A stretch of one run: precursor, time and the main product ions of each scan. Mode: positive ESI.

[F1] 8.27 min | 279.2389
strong (>30%): 91.0535 95.0836 105.0691 107.0835 109.1009 119.0857 131.0848 145.1019 147.1180 149.1289
medium (5-30%): 77.0361 79.0531 81.0685 93.0682 95.0592 99.0784 110.1042 117.0679 121.0983 123.1157 132.0854 133.0994 135.0814 135.1127 137.0972 137.1275 149.0203 153.1252 159.1190 161.1331 163.1107 165.1296 177.1274 181.1590 243.2122 261.2162

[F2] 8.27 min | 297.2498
strong (>30%): 95.0843 105.0685 147.1162
medium (5-30%): 79.0530 81.0683 91.0535 93.0692 97.0630 99.0809 107.0847 109.0983 111.0782 119.0841 120.0893 121.0999 123.1139 127.1078 131.0843 135.1154 141.1252 145.0992 146.1013 148.1222 149.0948 153.1280 159.1164 161.1325 163.1089 163.1455 165.1250 173.1293 181.1565 186.2220 243.2116 261.2212 279.2277

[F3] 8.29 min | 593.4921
strong (>30%): 279.2318
medium (5-30%): 95.0846 109.0989 113.0965 121.0999 123.1163 133.0999 135.1162 137.1310 147.1163 149.1325 153.1263 161.1323 163.1492 165.1263 173.1313 181.1229 195.1385 209.1542 223.1711 261.2208 280.2344 297.2383
weak (<5%): 105.0682 119.0838 139.1110 151.1481 159.1169 163.1120 167.1416 177.1275 181.1590 243.2097 244.2100 251.2377 281.2393

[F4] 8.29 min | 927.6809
strong (>30%): 353.1994 631.4239
medium (5-30%): 271.1213 335.1898 354.2030 371.2093 632.4257 633.4281

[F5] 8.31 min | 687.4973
strong (>30%): 319.2239 391.2462
medium (5-30%): 320.2277 331.2234 392.2495
weak (<5%): 393.2553

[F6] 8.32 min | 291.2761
strong (>30%): 93.0696 95.0840 105.0689 107.0852 109.1008 119.0852 121.1014 123.1154 135.1163 147.1158 149.1317 161.1330 163.1478 175.1474 191.1773 203.1785 273.2574
medium (5-30%): 81.0663 91.0520 96.0894 108.0899 111.0801 111.1139 121.0605 122.1042 133.1003 137.1326 151.1430 177.1640 189.1360 189.1617 204.1815 217.1954 219.2093 231.2088 233.2260

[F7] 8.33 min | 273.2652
strong (>30%): 93.0681 95.0848 105.0687 107.0841 109.0996 119.0839 121.0983 123.1150 133.1000 135.1140 147.1166 149.1316 161.1323 163.1460 175.1454 177.1636 189.1642 191.1798 203.1799 217.1939
medium (5-30%): 77.0378 81.0683 88.0775 91.0528 94.0724 97.0987 108.0837 122.0997 131.0873 134.1091 137.1301 145.1022 178.1737 204.1801 218.1958 231.2149

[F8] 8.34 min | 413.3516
strong (>30%): 151.0741 191.1059
medium (5-30%): 95.0837 109.1007 121.0982 123.0803 135.0791 147.1155 152.0748 177.0898 205.1246 215.1808
weak (<5%): 85.9385 97.1045 119.0832 123.1133 163.1158 165.0898 176.0789 203.1026 206.1244 229.1939 255.2081 265.1964 357.2829 413.3476

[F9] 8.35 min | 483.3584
strong (>30%): 155.0110 173.1330 187.1481
medium (5-30%): 86.0979 95.0858 98.9837 107.0858 120.0884 121.0635 121.0993 133.0943 144.0740 145.1020 147.1139 149.1325 159.1163 161.1328 163.0784 164.1478 171.1136 175.1497 187.0403 188.1053 189.1615 191.1796 193.1213 203.1807 215.1788 219.1478 233.1586 245.1525 247.1705 247.2070 259.1657 275.2005 341.3054

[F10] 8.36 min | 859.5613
strong (>30%): 243.1632 353.1901 391.2424 407.2072 463.2990 491.3009 493.3074 507.2747 523.2501 523.3278 857.5028

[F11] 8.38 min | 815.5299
strong (>30%): 219.0168 341.3085 347.1935 349.1910 353.1974 365.1975 366.2059 391.2435 392.2499 407.2107 408.2190 447.2496 552.5363 781.4772
medium (5-30%): 181.0829 184.0706 185.0413 200.9798 324.1456 343.2136 345.1891 363.1747 367.2028 368.1951 447.3084 450.2529 494.3146 553.5336 639.1900 813.5137

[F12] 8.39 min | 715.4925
strong (>30%): 347.2186 391.2454
medium (5-30%): 348.2246 349.2740 392.2472 393.2520
weak (<5%): 331.2228 345.2354 375.2429

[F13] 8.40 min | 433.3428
strong (>30%): 255.2104 273.2219
medium (5-30%): 147.1161 159.1162 161.1319 173.1332 256.2133 274.2253 415.3217
weak (<5%): 135.1155 145.0999 357.2772 416.3253

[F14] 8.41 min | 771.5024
strong (>30%): 397.2705
medium (5-30%): 137.0554 165.0862 167.0699 179.0358 179.0528 183.0726 184.0769 193.0857 199.0265 225.0513 273.2273 311.1420 355.1471 375.2225 375.2536 391.2524 394.2645 397.2096 398.2708 399.2469 401.2417 403.3630 427.2508 427.3443 445.3689 478.3385 520.3426 520.3881 538.3915 623.4108 624.4033 625.4189 641.4231 659.4137 685.3906

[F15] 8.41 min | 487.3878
strong (>30%): 250.0707
medium (5-30%): 164.0339 232.0614 251.0760 370.2373 449.2607
weak (<5%): 146.0243 352.2332 388.2498

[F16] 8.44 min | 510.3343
strong (>30%): 135.1161 136.0386 147.1157 149.1340 177.1275 215.1780 236.0905 492.3122 493.3147
medium (5-30%): 107.0851 109.1034 121.0992 133.0988 154.0493 159.1188 161.1316 170.1517 175.1114 175.1484 187.1455 189.1620 191.1415 201.1644 203.1509 213.1669 217.1562 218.0835 229.1587 231.1727 250.1102 316.1549 321.2595 339.2687 341.2827 431.2099 494.3259

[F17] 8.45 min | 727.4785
strong (>30%): 335.2597 361.2672 389.2314
medium (5-30%): 105.0699 133.0837 147.1144 163.1494 175.1498 193.1243 211.1317 287.1426 292.2311 317.2574 351.2629 354.1693 357.2411 362.2710 369.1545 371.1770 389.1851 390.2558 391.2441 392.2546 416.2053 449.2576 491.2601 532.1823 725.4377

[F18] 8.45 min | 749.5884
strong (>30%): 357.2786 747.4273
medium (5-30%): 121.0986 135.1146 147.1167 149.1312 161.1291 175.1474 247.2060 291.2290 339.2683 340.2821 358.2813 375.2902 411.2521 413.2202 419.2778 449.2572 469.2078 519.2939 520.2944
weak (<5%): 163.1429 173.1326 229.1613 243.2121 247.1705 275.2011 287.2065 335.2534 413.2605 421.2879 431.2465 455.2986 470.1982 701.5005

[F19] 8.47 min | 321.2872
strong (>30%): 91.0536 93.0676 95.0840 105.0677 107.0846 109.1000 119.0838 121.1005 131.0833 133.1007 135.1156 145.1005 147.1154 149.1320 159.1162 161.1330 163.1461 173.1306 175.1480 187.1471 189.1634 203.1799 245.2242
medium (5-30%): 95.0472 115.0542 117.0680 123.1169 136.1208 146.1046 151.1472 177.1635 215.1783 217.1938 247.2464 259.2423 285.2567

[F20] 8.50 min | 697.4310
strong (>30%): 361.2697
medium (5-30%): 359.2531 361.2004 362.2766 367.2174 524.4980 639.4054 640.3983

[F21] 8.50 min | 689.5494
strong (>30%): 351.2500 361.2711
medium (5-30%): 352.2523 359.2545 362.2734
weak (<5%): 291.2304 363.2535

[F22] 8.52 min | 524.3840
strong (>30%): 184.0730
medium (5-30%): 104.1056 185.0766
weak (<5%): 124.9992 341.3062 506.3625

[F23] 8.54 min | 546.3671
strong (>30%): 104.1062 341.3055 487.2806
medium (5-30%): 146.9818 250.0726 342.3094 488.2862 506.3634 546.3713
weak (<5%): 176.9966 184.0698 216.9795 443.2516 487.1902 489.2806

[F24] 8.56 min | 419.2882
strong (>30%): 136.0380 152.0337 154.0507 317.2455 339.2181 359.2572
medium (5-30%): 80.0502 95.0844 108.0442 121.1023 133.1011 134.0241 135.1161 164.0289 164.0668 204.0680 208.0565 218.0779 223.0821 232.0956 236.0966 260.1288 264.1214 278.1422 279.1364 293.1353 295.1417 302.2882 306.1660 321.2043 340.2255 341.2411 357.2341 360.2616 400.2782 417.3499

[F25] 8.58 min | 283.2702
strong (>30%): 93.0688 95.0846 97.0641 97.1005 107.0842 109.1000 111.0788 121.1002 135.1166 149.1319
medium (5-30%): 79.0537 81.0693 83.0485 83.0832 91.0539 105.0684 108.0889 111.1158 122.1036 123.1167 125.0961 136.1195 137.1319 139.1117 150.1348 153.1286 163.1483 167.1429 177.1606 181.1577 191.1778 195.1732 205.1921 247.2426
weak (<5%): 133.1000 151.1480

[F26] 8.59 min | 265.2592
strong (>30%): 91.0542 93.0692 95.0832 97.0630 107.0840 109.0999 121.1006 135.1139 149.1336 247.2431
medium (5-30%): 81.0692 82.0703 94.0719 96.0887 97.0993 105.0710 106.0746 111.0786 111.1159 119.0594 122.1011 123.1156 125.0968 136.1173 153.1323 163.1499 165.1636 167.1398 177.1647 179.1720 191.1783 192.1827 205.1945 209.1968 217.0770 248.2498

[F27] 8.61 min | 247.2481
strong (>30%): 91.0536 93.0681 95.0852 107.0848 121.1006 135.1158 149.1324
medium (5-30%): 77.0372 79.0494 81.0685 92.0568 105.0685 108.0882 109.0995 119.0841 122.1032 123.1124 136.1235 147.1111 163.1445 164.1526 177.1644 191.1753 192.1872 247.2464
weak (<5%): 103.0529 106.0765 124.0500 124.0874 137.1312 151.1483 205.1960

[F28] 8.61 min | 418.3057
strong (>30%): 136.0390 152.0343
medium (5-30%): 108.0430 110.0613 121.1008 134.0255 135.1157 137.0429 138.0560 154.0493 180.0285 204.0660 218.0809 220.0983 222.0759 232.0971 236.0917 246.1107 250.1079 264.1227 274.1436 278.1378 288.1619 400.2850
weak (<5%): 95.0860 109.0995 111.0771 164.0352 208.0635 234.1121 247.2385 260.1265 292.1534 302.1735 306.1672 401.2920

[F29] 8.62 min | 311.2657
strong (>30%): 95.0842 109.0991 121.0993
medium (5-30%): 79.0532 81.0690 91.0527 93.0700 96.0883 105.0708 107.0839 123.1161 135.1142 149.1296
weak (<5%): 77.0384 136.1196 191.1761 251.2337

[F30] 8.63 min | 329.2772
strong (>30%): 93.0688 95.0846 109.1000
medium (5-30%): 79.0531 81.0698 91.0523 96.0878 107.0826 121.1008 123.1152 135.1144 149.1308 233.2269 240.2706
weak (<5%): 97.0633 105.0710 108.0909 251.2400

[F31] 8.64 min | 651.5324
strong (>30%): 351.2505
medium (5-30%): 323.2559 352.2538

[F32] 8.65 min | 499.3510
strong (>30%): 335.2547 481.3276
medium (5-30%): 98.9752 187.0751 193.1184 309.1757 317.2470 325.2066 336.2599 357.2332 427.2374 480.3255 482.3295 497.3586
weak (<5%): 134.9988 147.0901 152.0668 184.1113 191.1086 318.2492 339.2263 348.2492 349.2024 497.3210

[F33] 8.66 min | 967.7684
strong (>30%): 357.2303 639.4869 667.4807 668.4841
medium (5-30%): 339.2206 358.2344 375.2427 640.4895 669.4845
weak (<5%): 376.2454

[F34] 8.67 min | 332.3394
strong (>30%): 91.0528 240.2676
medium (5-30%): 241.2720
weak (<5%): 92.0543 95.0850 119.0786

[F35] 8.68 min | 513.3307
strong (>30%): 341.3058
medium (5-30%): 98.9832 155.0089 173.0194 342.3081
weak (<5%): 109.0991 123.1152 267.2652 285.2752

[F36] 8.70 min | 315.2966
strong (>30%): 95.0845 109.0994 121.1012 135.1144
medium (5-30%): 79.0542 81.0682 91.0522 93.0691 97.0626 107.0793 110.1023 119.0841 123.1165 136.1174 137.1365 149.1300 163.1529 261.2668
weak (<5%): 83.0493 91.0157 95.0644 97.0991 105.0687 108.0881 120.0887 122.1055 133.1008 150.1282 205.1989

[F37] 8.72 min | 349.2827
strong (>30%): 179.1427
medium (5-30%): 123.0779 180.1464
weak (<5%): 109.0647 179.1153

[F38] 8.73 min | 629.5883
strong (>30%): 95.0848 109.1011 121.1001 123.1152 135.1160 261.2571 297.2783
medium (5-30%): 81.0681 93.0676 96.0882 97.1009 107.0846 110.1047 111.1148 122.1041 124.1190 136.1194 137.1313 149.1321 151.1473 163.1477 165.1622 177.1642 179.1791 191.1788 205.1916 207.2081 219.2106 262.2606 279.2693 280.2716 298.2810
weak (<5%): 97.0626 101.0595 111.0810 319.2264

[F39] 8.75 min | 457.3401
strong (>30%): 165.0885 321.2754 322.2801 455.3272
medium (5-30%): 103.0542 109.1002 115.0363 137.0925 140.0703 149.0975 172.9764 175.1467 179.1813 184.1246 189.0419 189.1643 191.1674 197.0544 199.0728 267.1084 271.2101 280.1104 295.1998 313.2830 319.2663 363.2814 400.2465 413.2308

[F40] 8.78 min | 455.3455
strong (>30%): 93.0701 115.0332 126.0245 133.1002 145.0996 147.1168 149.0936 159.0362 165.0891 175.0905 175.1460 185.1241 201.1615 245.1540 267.2074 313.2350 313.2795 331.2231 438.2732

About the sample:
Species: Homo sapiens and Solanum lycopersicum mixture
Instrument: maXis
Material: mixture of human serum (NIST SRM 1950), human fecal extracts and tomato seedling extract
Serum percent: 0
Extract: 70/30 methanol/water, SPE Oasis HLB
Title: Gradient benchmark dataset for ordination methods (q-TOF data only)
